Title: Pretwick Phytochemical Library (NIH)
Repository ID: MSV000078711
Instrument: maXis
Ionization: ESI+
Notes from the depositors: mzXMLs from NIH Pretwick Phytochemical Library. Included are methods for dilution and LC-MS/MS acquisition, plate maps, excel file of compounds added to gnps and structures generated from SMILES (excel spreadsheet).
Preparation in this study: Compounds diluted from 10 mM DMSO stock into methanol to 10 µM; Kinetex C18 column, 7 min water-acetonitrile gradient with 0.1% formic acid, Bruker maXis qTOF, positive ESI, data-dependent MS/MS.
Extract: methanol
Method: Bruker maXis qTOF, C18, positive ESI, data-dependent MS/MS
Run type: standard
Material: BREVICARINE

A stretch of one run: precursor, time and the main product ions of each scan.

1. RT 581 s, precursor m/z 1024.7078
MAJOR (> 25 %): 1004.9369, 1003.9348, 1001.9324, 983.9139, 943.9952, 796.0164, 786.9625, 778.0827, 213.7884, 200.8742.

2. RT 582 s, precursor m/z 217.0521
MAJOR (> 25 %): 204.9481, 186.1129, 178.9208, 168.9193, 151.9178, 132.9044, 131.9767, 130.9632, 113.9622, 111.9739.

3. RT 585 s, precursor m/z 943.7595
MAJOR (> 25 %): 792.5391, 791.2174, 787.0299, 712.5507, 692.1601, 639.6720, 523.6901, 509.2846, 498.9757, 378.4599.

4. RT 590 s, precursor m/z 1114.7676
MAJOR (> 25 %): 196.0329, 194.0356. MINOR (≤ 25 %): 857.3597, 849.6209, 797.6788, 211.9995, 194.1143, 176.0228, 156.9183, 145.9408.

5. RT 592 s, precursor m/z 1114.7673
MAJOR (> 25 %): 196.0317, 194.0328. MINOR (≤ 25 %): 927.4598, 897.4142, 865.0278, 717.1896, 367.4365, 195.0414, 189.9991, 149.0053.

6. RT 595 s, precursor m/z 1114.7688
MAJOR (> 25 %): 196.0294, 194.0352. MINOR (≤ 25 %): 921.6024, 881.6787, 824.5676, 603.2191, 419.9967, 220.9801, 211.9995, 158.9717.

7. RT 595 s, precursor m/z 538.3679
MAJOR (> 25 %): 507.4936, 422.3125, 395.4878, 390.9033, 386.9940, 386.4774, 379.8546, 342.7114, 247.9481, 150.9699.

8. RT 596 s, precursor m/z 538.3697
MAJOR (> 25 %): 525.9214, 486.0301, 449.1890, 424.9671, 424.4667, 413.8403, 327.0194, 314.6994, 274.8097, 210.1202.

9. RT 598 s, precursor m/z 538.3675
MAJOR (> 25 %): 480.9102, 460.9833, 443.0099, 426.8071, 409.7733, 395.4732, 386.4735, 384.7813, 294.8728, 216.9749.

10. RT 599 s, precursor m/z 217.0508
MAJOR (> 25 %): 211.8865, 200.1217, 194.9426, 186.9283, 179.9685, 176.9324, 170.9090, 154.9401, 116.9281. MINOR (≤ 25 %): 196.9110.

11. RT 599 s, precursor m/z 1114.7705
MAJOR (> 25 %): 196.0309, 194.0338. MINOR (≤ 25 %): 1024.0277, 977.9265, 829.9200, 764.6562, 582.6912, 197.0730, 193.0814, 107.9668.

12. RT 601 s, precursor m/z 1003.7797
MAJOR (> 25 %): 943.7618, 940.7374, 810.1635, 803.7418, 706.4151, 687.6646, 603.5476, 552.6188, 545.8007, 489.3709.
